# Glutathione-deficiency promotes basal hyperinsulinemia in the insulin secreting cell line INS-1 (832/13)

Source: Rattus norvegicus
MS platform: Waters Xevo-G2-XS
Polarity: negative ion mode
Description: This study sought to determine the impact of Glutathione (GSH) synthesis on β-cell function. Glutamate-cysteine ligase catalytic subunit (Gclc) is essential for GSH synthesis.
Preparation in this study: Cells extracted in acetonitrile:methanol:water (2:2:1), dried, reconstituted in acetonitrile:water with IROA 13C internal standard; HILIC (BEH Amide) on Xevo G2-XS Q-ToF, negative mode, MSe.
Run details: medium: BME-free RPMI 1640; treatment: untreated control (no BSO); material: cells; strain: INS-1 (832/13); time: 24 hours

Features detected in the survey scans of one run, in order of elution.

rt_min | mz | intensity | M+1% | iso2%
7.59 | 286.068 | 2.9e4 | - | -
7.59 | 304.078 | 2.7e4 | 10 | -
7.59 | 129.018 | 1.4e4 | - | -
7.59 | 338.066 | 9.4e3 | 12 | 8
7.59 | 130.997 | 6.0e3 | - | -
7.59 | 87.007 | 5.3e3 | - | -
7.60 | 406.991 | 3.4e4 | 19 | 6
7.60 | 594.087 | 5.5e3 | 31 | -
7.60 | 294.993 | 2.6e4 | - | -
7.60 | 296.983 | 1.3e4 | - | -
7.60 | 337.039 | 1.1e4 | - | -
7.60 | 248.973 | 8.4e3 | - | -
7.60 | 507.128 | 6.5e3 | - | -
7.60 | 295.990 | 5.3e3 | - | -
7.61 | 193.024 | 1.6e4 | 7 | -
7.62 | 581.133 | 2.2e4 | 20 | 13
7.62 | 665.293 | 8.4e3 | 63 | -
7.63 | 152.987 | 7.3e3 | - | -
7.64 | 196.975 | 3.6e4 | 5 | -
7.64 | 586.102 | 8.8e3 | 28 | 21
7.64 | 152.984 | 6.6e3 | - | -
7.64 | 308.978 | 9.3e3 | - | -
7.65 | 403.362 | 3.4e4 | - | -
7.65 | 511.071 | 2.6e4 | 34 | -
7.65 | 218.945 | 1.2e4 | - | -
7.65 | 441.033 | 1.1e4 | 19 | -
7.65 | 404.309 | 5.4e3 | - | -
7.65 | 384.985 | 3.3e4 | 9 | -
7.65 | 218.948 | 1.1e4 | - | -
7.65 | 424.976 | 9.1e3 | - | -
7.65 | 480.972 | 8.5e3 | - | -
7.66 | 707.823 | 7.1e3 | 81 | -
7.67 | 667.826 | 1.8e4 | 42 | -
7.67 | 667.574 | 1.3e4 | 104 | -
7.67 | 620.054 | 2.6e4 | 18 | -
7.68 | 728.177 | 2.5e4 | 28 | 15
7.68 | 518.984 | 9.3e3 | 17 | -
7.68 | 255.232 | 7.0e3 | - | -
7.68 | 609.082 | 1.4e4 | - | -
7.68 | 304.078 | 7.3e3 | - | -
